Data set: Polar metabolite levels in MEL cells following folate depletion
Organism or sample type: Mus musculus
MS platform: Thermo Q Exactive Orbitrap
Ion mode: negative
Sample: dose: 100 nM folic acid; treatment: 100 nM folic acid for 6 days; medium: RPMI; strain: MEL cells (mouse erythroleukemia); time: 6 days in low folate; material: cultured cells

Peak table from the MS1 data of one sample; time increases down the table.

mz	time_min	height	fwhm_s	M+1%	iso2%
98.949	0.06	3.1e5	10	-	-
232.925	0.23	3.8e5	6	-	-
310.903	0.23	1.2e5	6	-	-
194.941	0.23	1.2e5	6	-	-
154.948	0.23	1.1e5	7	-	-
370.870	0.23	9.6e4	6	-	-
173.958	0.23	5.9e4	9	-	-
125.901	0.30	3.6e4	30	-	-
232.925	0.50	3.1e5	6	-	-
194.941	0.50	1.0e5	6	-	-
370.870	0.50	8.3e4	4	-	-
132.057	0.50	6.7e4	9	-	-
254.907	0.50	4.4e4	6	-	-
132.057	0.63	8.9e4	6	-	-
125.900	0.65	3.0e4	13	-	-
241.073	0.65	2.4e4	21	-	-
95.980	0.68	4.7e5	25	-	-
95.006	0.68	2.7e4	67	-	-
232.925	0.73	3.6e5	6	-	-
194.940	0.73	1.2e5	6	-	-
310.903	0.73	1.2e5	15	-	-
370.870	0.73	9.1e4	16	-	-
173.958	0.73	8.6e4	13	-	-
233.925	0.73	4.9e4	16	-	-
292.892	0.73	4.7e4	16	-	-
150.068	0.73	2.6e4	67	-	-
254.907	0.80	3.3e4	16	-	-
125.900	0.82	3.0e4	9	-	-
125.901	0.92	3.6e4	15	-	-
76.970	0.95	4.6e5	40	-	-
96.978	1.02	3.5e5	34	-	-
132.057	1.05	1.6e5	6	-	-
148.052	1.05	7.1e4	6	-	-
107.037	1.05	6.9e4	7	-	-
121.052	1.05	6.3e4	6	-	-
198.079	1.05	4.0e4	19	-	-
122.036	1.05	3.0e4	37	-	-
134.036	1.05	3.0e4	31	-	-
118.041	1.05	2.6e4	73	-	-
232.925	1.07	1.6e5	6	-	-
125.900	1.15	2.7e4	12	-	-
94.951	1.17	2.4e4	13	-	-
232.925	1.32	3.0e5	6	-	-
194.941	1.32	1.1e5	6	-	-
310.903	1.32	1.1e5	12	-	-
154.948	1.32	1.0e5	12	-	-
370.870	1.32	9.6e4	13	-	-
174.955	1.32	5.3e4	15	-	-
233.925	1.32	5.0e4	13	-	-
125.900	1.32	3.0e4	12	-	-
94.950	1.32	2.7e4	40	-	-
194.940	1.52	7.1e4	4	-	-
125.901	1.54	3.5e4	12	-	-
579.359	1.57	1.8e5	9	60	-
592.367	1.57	1.3e5	9	75	-
793.509	1.59	3.0e5	7	49	-
416.762	1.59	2.8e5	7	45	-
415.755	1.59	2.2e5	9	39	-
843.526	1.59	2.2e5	7	53	-
593.373	1.59	2.0e5	7	61	-
817.509	1.59	1.9e5	7	53	-
791.494	1.59	1.8e5	7	-	-
580.366	1.59	1.4e5	9	71	-
845.539	1.59	1.4e5	7	-	-
769.509	1.59	1.4e5	9	-	-
780.489	1.59	1.4e5	10	-	-
365.739	1.59	1.1e5	20	-	-
566.350	1.59	9.8e4	9	76	-
96.171	1.59	9.0e4	6	-	-
797.540	1.59	8.3e4	7	72	-
388.787	1.59	8.2e4	10	-	-
830.504	1.59	7.0e4	6	-	-
841.511	1.59	6.5e4	6	-	-
96.169	1.59	6.1e4	6	-	-
847.552	1.59	5.8e4	9	-	-
473.250	1.59	5.2e4	6	-	-
857.526	1.62	4.7e5	11	59	-
461.251	1.62	4.5e5	9	51	-
911.572	1.62	4.4e5	14	48	20
745.508	1.62	4.3e5	13	-	-
881.526	1.62	3.8e5	11	57	-
465.306	1.62	3.7e5	10	32	-
773.541	1.62	3.5e5	11	61	-
784.520	1.62	3.1e5	14	45	-
449.251	1.62	3.0e5	10	47	-
859.541	1.62	2.7e5	14	64	-
448.243	1.62	2.7e5	10	52	-
403.755	1.62	2.7e5	9	55	-
404.763	1.62	2.3e5	9	44	-
907.541	1.62	2.1e5	10	62	-
390.747	1.62	1.9e5	9	32	-
771.525	1.62	1.9e5	10	65	-
474.258	1.62	1.7e5	9	60	-
761.522	1.62	1.6e5	19	-	-
450.258	1.62	1.6e5	9	-	-
402.747	1.62	1.4e5	9	44	-
855.510	1.62	1.4e5	10	74	-
719.493	1.62	1.4e5	10	-	-
379.755	1.62	1.3e5	17	-	-
391.755	1.62	1.1e5	14	-	-
